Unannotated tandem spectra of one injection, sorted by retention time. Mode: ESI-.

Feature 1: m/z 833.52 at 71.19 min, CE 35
553.13; 100
391.13; 65
255.31; 40
296.99; 23
554.27; 23
571.15; 20
577.18; 19
279.36; 13
241.04; 13
599.41; 12
415.16; 10
572.22; 9
392.06; 8
786.26; 7
256.40; 7
772.50; 6
773.45; 5
578.28; 5

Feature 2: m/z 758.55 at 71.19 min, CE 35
712.31; 100
671.22; 4

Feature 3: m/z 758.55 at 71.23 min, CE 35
712.31; 100
671.11; 3
672.16; 3
725.38; 2

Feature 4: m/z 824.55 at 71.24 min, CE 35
764.30; 100
765.33; 21
279.14; 7
776.89; 5
777.90; 3

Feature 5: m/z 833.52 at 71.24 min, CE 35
553.24; 100
391.15; 51
255.24; 36
577.15; 25
279.22; 20
554.28; 19
571.16; 16
241.01; 12
415.06; 11
297.02; 10
392.22; 9
599.32; 8
578.23; 6
572.12; 6
595.32; 5
773.68; 5
787.24; 4
746.51; 4

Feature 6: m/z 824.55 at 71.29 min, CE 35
764.30; 100
765.37; 24
279.20; 9
776.96; 7
778.12; 4

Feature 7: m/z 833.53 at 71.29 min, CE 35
553.19; 100
391.11; 61
255.22; 44
577.29; 23
554.26; 21
571.16; 20
279.26; 19
240.95; 16
296.94; 15
599.26; 13
415.24; 10
256.33; 7
280.33; 7
392.24; 6
578.28; 5
772.35; 5
593.23; 4
572.24; 4

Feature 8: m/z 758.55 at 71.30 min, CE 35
712.31; 100
671.20; 4

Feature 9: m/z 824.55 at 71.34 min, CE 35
764.23; 100
765.36; 19
279.18; 8
777.05; 5
777.98; 3

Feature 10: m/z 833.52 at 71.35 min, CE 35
553.24; 100
391.21; 73
255.21; 58
577.33; 30
554.34; 29
241.03; 27
571.17; 21
279.13; 20
297.13; 17
415.25; 16
256.27; 10
572.22; 10
599.33; 9
392.15; 8
590.11; 8
772.27; 7
786.95; 6
390.56; 6

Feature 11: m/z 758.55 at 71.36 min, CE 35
712.27; 100
671.40; 4

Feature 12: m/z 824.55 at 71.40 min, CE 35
764.21; 100
765.35; 22
279.22; 9
777.01; 7
778.00; 3
515.06; 2

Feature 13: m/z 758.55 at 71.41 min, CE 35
712.27; 100
671.17; 3

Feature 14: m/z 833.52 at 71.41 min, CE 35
553.23; 100
391.13; 60
255.28; 35
577.27; 26
571.24; 22
554.34; 21
241.08; 20
279.36; 12
599.46; 12
297.03; 11
415.17; 10
392.33; 9
590.05; 6
797.92; 6
551.21; 5
256.35; 5
578.16; 4
593.52; 4

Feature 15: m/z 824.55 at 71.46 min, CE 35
764.21; 100
765.31; 21
776.89; 9
279.22; 8
777.91; 2

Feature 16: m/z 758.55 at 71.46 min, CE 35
712.29; 100
671.24; 3

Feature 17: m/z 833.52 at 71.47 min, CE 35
553.23; 100
391.20; 62
255.14; 39
571.29; 26
554.37; 26
279.26; 25
577.15; 22
296.94; 18
241.07; 10
392.19; 9
578.28; 8
415.10; 8
599.29; 6
256.09; 6
572.28; 6
595.21; 5
772.51; 5
594.29; 4

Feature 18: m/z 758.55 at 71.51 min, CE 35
712.28; 100
671.32; 4

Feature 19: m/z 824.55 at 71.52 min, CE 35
764.24; 100
765.29; 21
279.09; 8
777.04; 7

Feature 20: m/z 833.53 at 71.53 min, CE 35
553.23; 100
391.06; 63
255.20; 42
577.26; 27
279.20; 22
571.21; 19
240.91; 18
554.21; 17
297.08; 17
415.16; 12
578.30; 8
392.05; 8
315.15; 6
599.32; 6
256.34; 6
772.23; 5
593.34; 5
786.11; 5

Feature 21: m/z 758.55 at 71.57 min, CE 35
712.43; 100
711.81; 7
671.30; 3
725.33; 2
672.44; 2

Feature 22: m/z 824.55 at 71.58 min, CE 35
764.27; 100
765.40; 27
279.17; 7
776.96; 7
778.03; 3
762.51; 2

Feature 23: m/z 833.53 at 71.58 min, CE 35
553.16; 100
391.20; 68
255.20; 51
577.21; 24
571.19; 23
554.24; 20
279.30; 19
241.14; 18
415.08; 12
297.04; 10
599.41; 9
572.31; 8
392.22; 7
315.06; 6
773.51; 5
589.87; 5
578.31; 5
772.31; 4

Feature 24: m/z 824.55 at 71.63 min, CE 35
764.29; 100
765.36; 22
776.94; 9
279.29; 7
778.08; 3

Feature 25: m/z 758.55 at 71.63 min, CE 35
712.30; 100
671.32; 3

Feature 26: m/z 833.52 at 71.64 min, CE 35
553.18; 100
391.13; 48
255.25; 38
279.29; 22
577.24; 20
571.28; 17
554.38; 17
297.02; 14
241.02; 11
599.24; 9
572.32; 6
578.23; 6
392.17; 4
415.28; 4
595.35; 4
786.90; 3
593.36; 3
589.81; 2

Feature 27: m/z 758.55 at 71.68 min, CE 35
712.27; 100
671.24; 5
712.91; 2

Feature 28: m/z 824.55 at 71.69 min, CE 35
764.30; 100
765.28; 33
777.06; 11
279.29; 7
778.14; 2

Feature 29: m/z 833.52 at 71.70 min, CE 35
553.17; 100
391.13; 62
255.18; 46
577.20; 26
571.23; 25
554.25; 22
279.27; 18
297.09; 16
578.23; 13
241.06; 11
392.01; 10
256.29; 9
599.43; 8
772.28; 8
415.02; 7
593.32; 4
773.44; 4
787.35; 4

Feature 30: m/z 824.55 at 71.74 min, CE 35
764.27; 100
765.27; 23
279.18; 7
777.01; 6
762.27; 3

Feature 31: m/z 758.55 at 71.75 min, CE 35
712.33; 100
671.31; 4
725.24; 2

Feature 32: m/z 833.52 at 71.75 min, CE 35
553.11; 100
391.12; 65
255.28; 38
571.32; 33
577.21; 28
279.25; 21
554.23; 20
240.99; 15
297.05; 14
392.29; 11
415.15; 8
256.34; 8
785.96; 7
600.30; 7
572.36; 6
772.44; 6
578.35; 5
599.25; 5

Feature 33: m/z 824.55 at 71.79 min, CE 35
764.29; 100
765.25; 26
279.24; 9
776.98; 8
778.10; 3
762.32; 2

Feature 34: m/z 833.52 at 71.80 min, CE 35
553.20; 100
391.14; 60
255.16; 52
577.20; 30
554.20; 24
296.94; 22
279.26; 21
571.18; 18
241.15; 17
392.20; 16
599.31; 13
572.29; 11
415.20; 10
256.25; 8
578.37; 7
280.29; 5
259.00; 4
589.79; 4

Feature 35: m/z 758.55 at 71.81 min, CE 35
712.30; 100
671.28; 4

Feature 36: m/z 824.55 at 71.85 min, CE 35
764.29; 100
765.33; 28
777.06; 9
279.15; 8
763.67; 7
778.01; 3
280.24; 2

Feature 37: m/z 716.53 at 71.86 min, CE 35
281.21; 100
279.23; 40
255.19; 32
452.24; 20
282.37; 10
280.27; 10
256.36; 7
453.13; 3
283.22; 3
254.56; 3
534.59; 3
253.20; 3
461.44; 2

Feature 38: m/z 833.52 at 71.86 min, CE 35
553.15; 100
391.14; 53
255.31; 36
577.18; 23
279.35; 19
554.23; 18
571.28; 17
296.98; 16
241.01; 14
578.30; 13
415.11; 12
572.16; 8
256.30; 7
599.33; 6
785.08; 5
315.03; 5
589.76; 5
392.26; 5

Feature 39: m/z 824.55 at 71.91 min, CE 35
764.32; 100
765.41; 29
279.22; 7
776.98; 5
762.10; 2
778.01; 2

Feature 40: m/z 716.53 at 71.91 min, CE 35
281.17; 100
255.16; 48
279.21; 40
452.14; 22
282.23; 12
280.18; 11
453.20; 6
256.17; 6
253.19; 5
534.49; 3
656.37; 3
434.39; 3
552.52; 2
699.53; 2
669.43; 2

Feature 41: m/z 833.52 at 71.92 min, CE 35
553.23; 100
391.12; 60
255.28; 37
577.19; 25
554.25; 22
279.21; 19
571.21; 18
297.03; 17
240.96; 13
599.21; 11
392.13; 8
415.13; 6
593.34; 6
578.48; 5
572.32; 5
256.22; 4
409.24; 4
280.24; 4

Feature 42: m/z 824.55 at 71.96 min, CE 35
764.30; 100
765.41; 26
279.23; 8
777.06; 6
778.08; 3

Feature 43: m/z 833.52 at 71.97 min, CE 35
553.18; 100
391.11; 68
255.16; 44
577.13; 27
554.15; 23
571.16; 19
297.03; 17
240.97; 16
279.10; 16
415.12; 14
599.21; 12
578.37; 10
256.24; 10
392.19; 8
772.67; 6
589.77; 5
572.19; 5
595.18; 4

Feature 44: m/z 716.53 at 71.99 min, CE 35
281.19; 100
279.20; 44
255.19; 39
452.20; 21
282.22; 15
280.29; 8
256.18; 6
453.24; 5
253.19; 3
700.52; 3
671.52; 2
534.42; 2

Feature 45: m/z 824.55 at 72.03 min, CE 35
764.29; 100
765.27; 31
279.19; 11
777.03; 7
762.47; 3
778.01; 2

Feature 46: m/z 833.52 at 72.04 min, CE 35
553.15; 100
391.07; 66
255.26; 33
571.33; 31
554.17; 31
279.19; 27
577.15; 27
297.04; 20
415.05; 13
241.04; 13
599.41; 12
392.13; 8
578.28; 7
772.48; 6
786.10; 6
787.10; 6
595.05; 5
572.37; 4

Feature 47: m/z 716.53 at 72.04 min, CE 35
281.17; 100
255.18; 34
279.18; 32
452.11; 17
282.25; 11
280.18; 8
256.20; 7
670.79; 4
253.08; 3
453.21; 2

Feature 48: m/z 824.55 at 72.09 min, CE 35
764.29; 100
765.27; 25
777.00; 8
279.20; 7
778.00; 4
280.23; 2

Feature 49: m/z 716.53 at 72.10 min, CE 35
281.19; 100
279.14; 44
255.31; 42
452.18; 18
282.19; 12
280.50; 10
254.70; 7
256.26; 6
453.28; 5
253.15; 3
478.13; 3
699.54; 2
480.27; 2
669.74; 2

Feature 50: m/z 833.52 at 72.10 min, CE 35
553.20; 100
391.17; 63
255.16; 40
571.24; 30
577.27; 28
554.24; 20
279.27; 19
297.02; 17
241.02; 17
415.21; 13
392.13; 12
599.42; 8
256.13; 8
572.36; 8
578.39; 7
589.81; 7
593.43; 6
787.54; 5

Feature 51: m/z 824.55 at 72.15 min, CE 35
764.28; 100
765.38; 26
279.14; 8
776.97; 7
763.61; 7

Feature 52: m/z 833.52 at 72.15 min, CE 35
553.21; 100
391.08; 48
255.23; 37
577.21; 26
571.14; 25
554.21; 20
279.24; 19
297.06; 16
240.97; 15
415.25; 10
599.29; 7
593.20; 7
256.07; 7
787.21; 5
786.07; 5
785.10; 5
280.31; 5
572.21; 4

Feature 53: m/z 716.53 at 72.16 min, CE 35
281.16; 100
255.19; 43
279.12; 41
452.19; 23
282.27; 11
280.09; 9
253.24; 5
256.25; 4
453.17; 4
534.35; 2

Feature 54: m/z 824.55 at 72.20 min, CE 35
764.30; 100
765.32; 27
279.15; 8
777.09; 7
778.07; 3
762.46; 2

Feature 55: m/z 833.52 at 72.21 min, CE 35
553.20; 100
391.13; 55
255.25; 34
571.24; 22
554.26; 21
279.17; 16
240.98; 13
577.14; 13
297.08; 13
785.18; 6
415.15; 6
599.34; 6
392.18; 5
256.17; 5
772.32; 5
572.27; 4
578.09; 4
589.99; 4

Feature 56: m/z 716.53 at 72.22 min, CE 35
281.14; 100
279.17; 40
255.19; 39
452.12; 22
282.19; 9
280.13; 8
256.17; 6
453.32; 4
253.22; 4
669.70; 2

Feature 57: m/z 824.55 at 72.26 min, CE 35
764.28; 100
765.35; 31
777.01; 11
279.31; 7
280.31; 2

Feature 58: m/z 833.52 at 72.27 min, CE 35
553.19; 100
391.17; 50
255.08; 32
577.35; 28
279.24; 24
554.31; 23
571.29; 16
599.19; 12
297.05; 9
241.03; 9
392.10; 9
594.79; 7
256.22; 6
787.08; 5
815.48; 5
589.91; 5
785.03; 5
578.22; 4

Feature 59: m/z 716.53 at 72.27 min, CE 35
281.16; 100
279.21; 47
255.14; 38
452.20; 26
280.18; 11
282.19; 8
256.25; 7
453.26; 4
283.28; 3
253.24; 3
434.26; 3
460.22; 2
534.42; 2

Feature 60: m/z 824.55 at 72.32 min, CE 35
764.31; 100
765.34; 27
279.23; 5
777.12; 5
778.16; 3

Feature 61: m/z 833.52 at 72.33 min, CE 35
553.12; 100
391.12; 64
255.29; 37
577.26; 30
571.17; 24
554.23; 22
296.99; 19
415.05; 18
241.04; 18
599.31; 11
279.29; 10
593.28; 10
392.23; 6
787.15; 6
773.52; 5
589.86; 5
815.35; 4
256.22; 4

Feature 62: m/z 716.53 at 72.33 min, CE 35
281.19; 100
279.19; 46
255.21; 38
452.21; 19
282.19; 14
280.42; 12
256.24; 7
478.29; 5
453.26; 4
253.23; 4
670.83; 3
669.44; 2
283.30; 2

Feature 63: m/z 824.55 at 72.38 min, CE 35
764.25; 100
765.26; 26
776.87; 8
279.29; 7
778.19; 2

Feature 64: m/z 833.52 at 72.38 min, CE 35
553.19; 100
391.14; 59
255.18; 51
571.29; 26
554.26; 22
279.23; 18
241.05; 17
577.33; 16
297.04; 10
415.15; 9
786.42; 9
392.13; 8
599.46; 7
552.59; 7
256.22; 6
590.03; 6
600.30; 6
572.31; 5

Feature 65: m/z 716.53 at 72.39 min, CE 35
281.18; 100
279.25; 44
255.27; 42
452.18; 15
280.22; 10
282.26; 10
256.27; 6
453.28; 4
670.80; 4
253.18; 3
478.22; 2
476.26; 2

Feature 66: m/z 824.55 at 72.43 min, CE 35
764.29; 100
765.40; 27
279.26; 7
776.99; 7
777.94; 3

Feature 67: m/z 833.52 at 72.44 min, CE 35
553.17; 100
391.09; 61
255.27; 39
577.16; 30
554.26; 22
279.34; 21
571.24; 20
296.95; 16
241.03; 14
392.07; 12
415.12; 12
599.30; 11
572.27; 10
578.31; 9
256.16; 8
589.99; 7
772.09; 7
595.25; 5

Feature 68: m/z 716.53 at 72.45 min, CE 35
281.21; 100
279.15; 50
255.19; 40
452.23; 24
282.16; 13
280.27; 12
256.17; 5
253.16; 4
453.24; 4
478.15; 3
670.92; 3
669.49; 3
699.67; 2
254.17; 2

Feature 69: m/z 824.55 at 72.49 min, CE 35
764.32; 100
765.34; 25
777.02; 9
279.23; 8
778.07; 3

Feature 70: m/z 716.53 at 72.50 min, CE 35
281.19; 100
279.22; 51
255.18; 48
452.20; 26
282.21; 15
280.18; 12
453.19; 7
256.27; 5
670.98; 5
460.17; 3
478.14; 3
656.32; 2
283.13; 2
434.27; 2

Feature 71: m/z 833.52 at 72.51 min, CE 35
553.17; 100
391.07; 53
255.26; 37
571.26; 26
577.14; 21
297.00; 17
279.25; 15
241.06; 14
554.14; 14
392.08; 9
599.44; 8
589.72; 7
415.06; 7
256.32; 6
772.36; 6
578.08; 5
600.35; 3
409.42; 3

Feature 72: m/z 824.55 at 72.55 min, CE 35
764.28; 100
765.38; 27
279.31; 7
776.93; 6
778.09; 3
762.26; 2

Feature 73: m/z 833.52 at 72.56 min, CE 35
553.17; 100
391.10; 93
255.26; 42
577.11; 33
240.92; 23
571.18; 22
279.21; 19
297.17; 17
415.09; 15
554.36; 14
256.35; 13
391.90; 12
786.25; 10
578.41; 9
774.37; 8
772.62; 7
572.33; 6
599.42; 6

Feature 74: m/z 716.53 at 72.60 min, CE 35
281.17; 100
279.21; 52
255.18; 43
452.14; 21
282.31; 14
280.18; 13
256.19; 7
453.19; 5
253.25; 3
534.44; 3
699.86; 2
648.92; 2
283.04; 2
434.28; 2
